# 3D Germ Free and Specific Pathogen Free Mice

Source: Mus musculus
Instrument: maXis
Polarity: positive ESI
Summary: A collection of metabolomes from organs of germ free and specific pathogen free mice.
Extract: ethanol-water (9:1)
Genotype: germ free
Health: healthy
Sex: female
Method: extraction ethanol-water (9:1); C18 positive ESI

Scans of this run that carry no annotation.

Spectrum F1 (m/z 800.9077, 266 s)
mass	480.2789	481.2828	539.2737	463.2721	498.2884	462.2677	538.2812	513.7678	273.0696	397.2574	392.4842	496.2726	442.7819	479.3156	337.2515	549.3161	242.0554	101.0724	373.2785	263.8977	396.9232	460.2897	792.8759	794.8978	797.4050	483.2655	484.9549	513.2588	369.1384	374.6701	536.2728	279.1107	290.1505	355.2631	548.2514	499.2898
Abundance	100	49	28	26	25	24	20	15	15	14	13	13	13	12	12	12	11	11	11	11	10	10	10	10	10	10	10	10	10	10	10	10	10	10	10	9

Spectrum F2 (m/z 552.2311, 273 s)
mass	552.2306	409.2399	185.1277	534.2192	148.0036	317.2086	480.2560	535.2505	179.1454	506.2394	229.1560	272.1637	500.2647	536.2355	241.9657	185.1602	245.1050	305.2611	203.1879	514.3221	86.0963	127.0363	179.1055	195.0843	240.0647	267.1693	299.1481	371.2746	215.1407	380.2274	120.0789	239.1385	269.1289	364.1559	397.1528	497.2761
Abundance	100	25	19	14	13	13	13	12	12	12	12	11	11	11	11	11	11	11	10	10	10	10	10	10	10	10	10	10	9	9	9	9	9	9	9	9

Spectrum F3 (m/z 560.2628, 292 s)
mass	560.2639	504.3049	462.2578	557.2480	193.1291	311.2747	558.2307	133.1073	374.3278	124.0806	261.1537	194.1360	472.7191	299.2480	495.1376	246.1332	204.0873	462.3306	120.0791	130.9602	136.0707	52.9594	113.0996	144.1166	164.1632	513.2679	479.7162	539.2528	299.1036	138.0045	130.0645	223.1297	231.0558	269.2203	294.2008	339.2608
Abundance	100	15	13	12	11	11	11	11	11	10	10	10	10	10	10	10	9	9	9	9	9	9	9	9	9	9	9	9	8	8	8	8	8	8	8	8

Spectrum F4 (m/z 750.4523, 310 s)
mass	464.2832	465.2850	482.2936	483.2944	500.3092	466.2806	484.3020	465.3561	501.3011	502.2958	314.3159	143.0424	228.0260	339.2722	462.2705	229.1501	700.3760	201.1663	480.2674	746.4087	501.3719	341.2519	467.9856	138.9612	556.2534	449.2472	413.2420	461.9077	465.1689	468.7341	653.4229	224.1821	240.1295	359.2678	713.4249	288.1249
Abundance	100	35	19	14	7	6	5	5	5	4	3	3	3	3	3	3	3	3	3	3	3	3	3	2	2	2	2	2	2	2	2	2	2	2	2	2

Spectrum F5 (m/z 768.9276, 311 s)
mass	464.2843	522.2814	465.2889	466.2816	500.3086	524.2863	482.2861	538.2792	208.0653	183.2126	466.3789	120.0616	480.2776	486.2678	539.2871	354.1695	447.3282	473.2988	520.3134	347.2047	403.9843	210.1436	379.2632	642.3979	201.1616	339.2610	232.1692	287.1382	504.2747	429.2964	288.1193	166.0868	463.7468	501.3499	645.2174	483.3040
Abundance	100	73	35	28	24	21	17	16	15	15	14	14	14	14	14	14	13	13	13	13	13	13	12	12	12	12	12	12	12	12	11	11	11	11	11	11

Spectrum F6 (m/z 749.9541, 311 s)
mass	464.2802	465.2832	482.2938	339.2610	473.2512	170.1203	466.2844	483.2961	680.2274	460.1494	447.3198	467.2809	516.3443	658.3308	129.0655	434.2323	500.3044	535.3383	279.1375	287.1618	516.7374	746.4634	601.8213	430.2772	466.5506	280.3111	501.3009	177.1636	476.2571	484.2750	466.3617	633.1609	201.1644	468.1622	502.3122	558.3517
Abundance	100	33	21	15	12	11	11	11	10	10	8	8	8	8	8	8	8	8	7	7	7	7	7	7	7	7	7	7	7	7	6	6	6	6	6	6

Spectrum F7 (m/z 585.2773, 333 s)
mass	585.2775	567.2590	399.6646	567.2750	201.1671	123.0443	290.0760	117.0530	284.2485	297.1310	482.0875	505.3186	568.2580	167.0667	217.0694	316.1829	277.1547	297.0820	422.9971	549.2247	145.1014	485.2702	550.2640	175.1451	204.0077	400.2251	419.2034	467.2332	512.2326	318.1512	334.0996	549.2598	123.1192	227.1473	336.1520	410.3698
Abundance	100	18	14	14	12	12	12	11	11	11	11	11	11	10	10	10	10	10	10	9	9	9	9	9	9	9	9	9	9	8	8	8	8	8	8	8

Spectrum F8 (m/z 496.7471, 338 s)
mass	485.2397	485.7375	451.0762	412.7125	305.0170	265.0526	452.0806	476.2316	486.2468	476.7262	161.1301	163.1499	219.1783	412.2057	85.0272	424.3584	203.1822	412.7407	217.1936	205.1193	363.2080	476.8509	269.2234	233.1979	323.0297	449.0951	469.0799	383.0437	413.3427	159.0009	192.0255	241.1963	190.0309	388.7321	412.6801	207.0140
Abundance	100	74	60	51	48	39	32	29	24	23	23	21	21	21	21	20	20	18	18	18	18	18	17	17	17	17	17	16	16	16	16	16	16	16	16	15

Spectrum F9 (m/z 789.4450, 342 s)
mass	789.4377	101.0766	331.0627	86.0983	207.1174	633.6016	129.1017	534.2216	139.1091	684.4286	701.2662	352.2196	533.8173	569.7914	247.0982	530.2135	117.0424	249.0895	482.3720	524.2524	303.1433	602.2851	136.0732	411.1923	509.1383	727.3885	732.1625	514.8055	670.4078	205.0685	489.6950	438.3515	504.9576	562.9177	649.0003	678.3886
Abundance	100	14	14	10	10	9	9	9	8	8	8	8	8	8	8	8	8	7	7	7	7	7	7	7	7	7	7	7	7	7	7	6	6	6	6	6

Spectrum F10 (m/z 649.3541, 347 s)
mass	473.3245	474.3334	573.3458	261.0125	554.3242	280.1747	180.8524	259.1723	298.2072	455.3379	181.0985	574.2727	196.1521	555.2483	245.1831	242.1484	573.2810	518.2251	177.0128	437.4860	555.3262	591.2906	358.1611	389.6817	416.3179	307.1364	586.3063	311.0435	541.8245	142.9331	325.0601	558.6852	141.0138	384.9130	432.8747	165.0943
Abundance	100	31	22	15	15	14	14	14	14	14	14	14	13	13	13	13	13	12	12	12	12	12	12	12	12	12	12	11	11	11	11	11	11	11	11	10

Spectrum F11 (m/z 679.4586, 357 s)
mass	679.4579	184.0666	221.1065	335.9375	605.2057	237.1541	202.1243	83.0582	609.2175	375.1787	486.2785	431.3088	432.3250	560.2578	199.0247	223.1508	633.3412	483.2498	311.9489	343.1976	387.8946	297.1681	578.2878	293.2131	539.3243	110.0676	568.7620	210.0601	159.0990	181.1173	285.1041	334.2381	154.0867	297.0824	301.1185	260.0821
Abundance	100	15	10	10	10	10	9	9	9	8	8	8	8	8	8	8	8	7	7	7	7	7	7	7	7	7	7	7	7	7	7	7	6	6	6	6

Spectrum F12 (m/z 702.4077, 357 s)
mass	333.1798	474.2651	475.2709	110.0729	332.2858	541.4684	446.2685	402.2324	700.4104	443.0461	101.8515	504.2876	119.0922	203.0665	135.1449	335.1801	493.1894	159.0965	267.1145	334.1808	420.8295	311.1383	327.7070	377.0099	302.1853	514.1111	539.3566	298.1798	299.1693	329.1588	602.9778	297.1509	315.1696	529.3303	548.2522	167.1235
Abundance	100	22	17	14	14	14	13	13	13	13	12	12	12	12	11	11	11	11	10	10	10	10	10	10	10	10	10	9	9	9	9	9	9	9	9	9

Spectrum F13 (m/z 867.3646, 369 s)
mass	453.1666	454.1685	455.1693	437.1856	741.7712	136.0757	345.1992	471.1681	551.1356	647.0198	278.1215	554.0795	428.2128	432.9068	373.8658	160.9972	805.3440	309.0197	399.8826	444.8668	751.9081	312.9810	746.4725	452.4838	479.7546	695.8106	454.2827	847.1437	237.1351	326.1785	379.2856	418.1819	802.9201	211.1413	269.2133	316.0728
Abundance	100	50	25	17	10	10	9	9	8	8	7	7	7	7	7	7	7	6	6	6	6	6	6	6	6	6	6	6	6	6	6	6	5	5	5	5

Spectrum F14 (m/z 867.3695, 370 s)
mass	453.1674	454.1688	455.1666	120.0801	203.1454	224.1075	278.0521	87.0989	271.1413	427.2100	221.1267	74.9730	327.2782	764.9595	549.8394	263.1231	456.1689	312.2256	177.1316	581.1104	143.0898	286.1819	311.3622	691.3298	340.7816	451.1151	452.5348	568.3295	716.0654	247.9921	438.2095	453.0847	454.2298	456.2128	540.8338	208.9606
Abundance	100	29	12	4	3	3	3	3	3	3	3	3	3	3	3	3	3	3	3	3	3	2	2	2	2	2	2	2	2	2	2	2	2	2	2	2

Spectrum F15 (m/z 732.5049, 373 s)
mass	318.2971	437.1892	300.2892	319.3049	117.0911	282.2767	703.3403	318.6618	318.1653	61.9401	479.2342	282.1208	401.1202	493.6875	155.0058	533.2518	217.1835	318.8925	162.0231	604.3297	283.2791	270.2861	320.3211	536.1428	583.3650	612.0311	339.0519	355.2248	184.0744	415.2646	625.7490	136.0776	201.1219	318.3603	472.6584	560.2644
Abundance	100	28	25	14	11	10	8	8	7	7	7	7	7	7	7	7	7	7	6	6	6	6	6	6	6	6	6	6	6	6	6	6	6	6	6	6

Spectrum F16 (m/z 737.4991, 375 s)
mass	737.4991	437.1923	318.3028	319.3058	468.7551	568.6849	262.2210	391.0399	530.3312	623.2798	498.2426	361.2104	351.1898	255.2157	553.7991	649.3431	402.2555	619.2565	179.0123	367.0100	467.3316	360.8705	517.3331	223.1414	320.3051	219.1094	315.8186	391.2444	497.3468	609.0445	609.3732	722.3666	401.1638	681.0145	439.1932	481.0337
Abundance	100	23	18	13	13	12	12	11	11	10	10	10	9	9	9	9	9	9	9	9	9	8	8	8	8	8	8	8	8	8	8	8	8	8	8	8

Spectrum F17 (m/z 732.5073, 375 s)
mass	318.3014	319.3022	117.0891	282.2743	416.2697	300.2891	175.1344	454.3676	557.7403	549.9372	99.1174	175.8929	151.0765	554.3398	631.2555	175.0766	339.2971	278.1250	310.9624	99.0818	354.2212	613.3199	370.9966	518.2423	556.3234	232.1385	318.1686	321.1327	390.1599	398.1634	673.5598	157.1140	279.2333	209.0123	214.0747	457.2493
Abundance	100	30	25	23	20	19	17	14	14	13	12	12	11	11	11	11	11	11	11	11	11	11	10	10	10	10	10	10	10	10	10	10	10	9	9	9

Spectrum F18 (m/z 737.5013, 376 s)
mass	737.4976	437.2025	165.0965	733.6671	533.4621	478.1145	519.3241	563.2556	533.7097	575.6505	389.8417	735.4422	129.1081	453.1859	201.1160	612.9603	126.0545	627.2161	309.7505	488.2430	125.1411	139.0336	430.2927	520.1489	572.9684	319.2935	343.1193	427.2344	530.9536	585.8877	700.2800	176.0668	184.0769	307.2332	320.0931	430.1855
Abundance	100	20	18	17	16	15	14	14	14	14	13	13	13	13	12	12	12	12	12	12	11	11	11	11	11	10	10	10	10	10	10	10	10	10	10	10

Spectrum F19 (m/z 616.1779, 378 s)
mass	616.1752	557.1562	537.1973	148.1414	306.9061	318.3000	379.1544	98.9849	443.3549	243.0274	334.1104	455.2284	308.1366	403.2210	475.3936	164.0816	175.1451	280.1277	556.1783	471.1919	555.2505	435.2762	438.2724	217.0517	338.1960	388.0427	443.7610	573.1356	580.3297	146.9775	366.2489	558.1680	383.2178	406.9899	297.0990	338.2727
Abundance	100	25	22	20	20	20	20	20	20	18	18	18	18	17	17	17	17	17	17	16	16	16	16	16	16	16	16	15	15	15	15	15	15	15	14	14

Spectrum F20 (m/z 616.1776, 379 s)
mass	616.1760	557.1678	558.1627	119.8874	109.1041	153.0619	86.0945	342.1266	165.0882	202.1806	164.0334	458.2410	526.0240	559.2256	394.9932	350.9222	614.1890	173.0600	284.2420	378.9071	421.0699	437.3154	341.1350	405.3158	492.3198	257.1219	359.1963	541.6023	443.3387	164.0869	337.2757	444.3145	613.3259	299.1381	303.0081	342.1780
Abundance	100	25	24	13	12	12	12	12	11	11	11	11	11	10	10	10	10	9	9	9	9	9	9	9	9	9	9	9	9	8	8	8	8	8	8	8

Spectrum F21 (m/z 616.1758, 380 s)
mass	616.1751	557.1619	614.1804	558.1637	443.3432	218.2013	269.9905	498.1498	538.0178	433.8425	329.1691	444.1507	369.1345	556.1803	507.4298	408.0213	614.2856	345.0112	600.6021	400.3363	502.2221	532.6779	577.1068	145.0487	175.1503	356.1771	439.2210	145.0846	130.0269	235.2047	283.0164	207.1829	510.9825	151.1177	228.1430	229.1891
Abundance	100	42	26	18	14	13	12	11	11	11	11	10	10	10	10	10	10	10	10	9	9	9	9	9	9	9	9	9	8	8	8	8	8	8	8	8

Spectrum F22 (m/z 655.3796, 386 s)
mass	616.1752	617.1749	557.1685	217.0286	461.3355	249.1897	470.2074	123.0818	655.3755	305.0809	199.0233	205.2078	177.0472	206.0544	443.3346	130.0656	146.1018	261.1763	351.1755	251.2304	614.1730	589.1607	110.1093	322.3098	196.0992	564.8431	479.3080	543.1532	221.0060	340.9143	357.8940	433.0691	369.2189	378.2303	218.0312	303.1846
Abundance	100	53	12	12	12	11	10	9	9	9	9	9	8	8	8	8	8	8	8	8	8	8	7	7	7	7	7	7	7	7	7	7	6	6	6	6

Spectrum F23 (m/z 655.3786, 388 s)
mass	616.1761	617.1742	557.1631	655.3807	614.1779	494.0237	282.2788	558.1616	615.1867	217.1895	314.0446	456.2855	365.6560	320.1328	480.0864	297.2775	374.0626	595.2604	634.1943	635.0276	616.3041	231.7695	420.4581	360.1877	616.9987	419.1751	618.2091	479.3252	337.2719	556.3616	409.3477	296.9588	379.2011	461.3012	484.2812	614.7738
Abundance	100	54	18	16	14	13	12	12	12	11	9	9	9	8	8	8	8	8	8	8	8	8	8	8	8	8	8	7	7	7	7	7	7	7	7	7

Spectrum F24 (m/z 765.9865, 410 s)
mass	518.3199	519.3205	104.1057	762.9813	496.3336	763.9648	105.1122	459.2455	763.4724	520.3279	485.7887	518.5773	518.3782	701.2067	233.2271	763.6187	515.2960	515.3345	172.1196	515.8082	461.2630	763.5566	431.3823	550.7953	359.6933	519.9543	269.7161	464.4055	497.3473	496.3986	362.1783	517.1795	517.3196	577.0444	454.2872	461.2347
Abundance	100	54	32	20	17	16	13	11	10	9	9	9	8	7	7	7	7	7	7	6	6	6	6	6	5	5	5	5	5	5	5	5	5	5	5	5

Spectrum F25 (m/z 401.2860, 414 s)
mass	401.2874	287.0638	246.9821	297.3423	296.3121	380.9835	197.9824	281.0900	262.1149	241.0049	202.1041	238.9602	297.3115	308.8733	361.1992	296.2894	196.8792	257.8073	314.1133	346.1308	228.8671	399.2075	243.0925	118.0443
Abundance	100	18	14	14	14	13	13	13	12	11	11	10	9	9	8	8	8	8	8	7	7	6	6	5

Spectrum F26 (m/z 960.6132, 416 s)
mass	522.3542	480.3075	481.3119	339.2902	523.3600	462.3006	184.0721	524.2651	524.3586	340.2982	519.3309	101.0764	463.2978	287.0132	518.3285	308.2977	288.2134	496.3260	544.3366	318.7115	462.3773	520.3217	524.2990	438.2900	793.3738	905.0150	394.3214	309.3066	483.2621	332.2127	955.7114	361.2747	420.2743	482.3615	504.3372	474.3020
Abundance	100	85	39	36	36	23	23	16	16	11	11	10	9	8	8	7	7	7	7	7	7	7	7	7	6	6	6	6	6	6	6	6	6	6	6	6

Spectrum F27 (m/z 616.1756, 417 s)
mass	616.1742	557.1631	213.0758	427.7287	259.2108	614.1924	250.0409	345.2111	282.1446	465.1435	555.1578	613.4590	501.2432	575.0273	240.9498	275.9667	455.2037	545.3329	307.6906	249.1647	271.2007	487.2871	583.3370	486.2514	181.0825	278.2184	140.0696	419.0899	558.1673	189.0514	437.3572	463.2205	524.3705	534.3638	544.3459	110.0342
Abundance	100	21	15	15	15	15	14	14	13	13	13	13	13	13	12	12	12	12	12	12	12	12	12	11	11	11	11	11	11	10	10	10	10	10	10	10

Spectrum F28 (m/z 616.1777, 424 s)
mass	616.1749	614.1831	523.2377	321.2260	572.2470	346.2387	227.1266	392.2643	253.2100	209.1306	559.2823	561.2821	198.9742	199.0443	521.5567	451.2089	295.0643	459.2758	558.1688	558.2298	148.1247	313.2703	326.2189	165.0918	472.2271	513.1469	284.1584	375.0362	201.1138	524.2340	265.1946	429.2347	441.3191	463.2634	191.1426	491.7689
Abundance	100	27	20	18	18	17	16	16	16	15	14	14	14	14	14	13	13	13	13	13	12	12	12	12	12	11	11	11	11	11	10	10	10	10	10	10

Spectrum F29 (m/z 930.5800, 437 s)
mass	341.3052	342.3076	482.3214	483.3240	343.3062	342.3523	217.0667	339.9571	480.3089	329.3138	368.2342	342.0972	471.2404	504.3159	481.3051	624.2639	629.1458	97.1014	165.1863	481.7127	766.6441	626.3367	231.0136	479.2595	481.8785	216.0602	425.3925	487.2125	528.9780	328.3333	481.2678	446.2693	683.4405	482.4241	526.3296	928.5374
Abundance	100	51	37	12	9	9	8	7	7	7	6	6	6	6	6	6	6	5	5	5	5	5	5	5	5	5	5	5	5	5	5	5	5	4	4	4

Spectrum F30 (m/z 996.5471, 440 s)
mass	548.2966	546.3533	471.2444	549.2943	547.3519	550.3087	548.3694	335.1760	534.7676	314.2559	547.4559	566.9754	565.2632	240.1910	347.8862	487.3437	461.2584	357.0744	546.4080	341.3015	526.3018	571.8279	443.2757	472.2438	551.3044	525.3645	534.2621	919.0449	230.9651	580.9911	599.3168	961.3124	199.1787	899.0750	488.2865	646.2170
Abundance	100	74	41	31	25	18	17	13	12	12	12	11	11	11	11	11	10	10	10	10	10	10	9	9	9	8	8	8	8	8	8	8	8	8	8	8
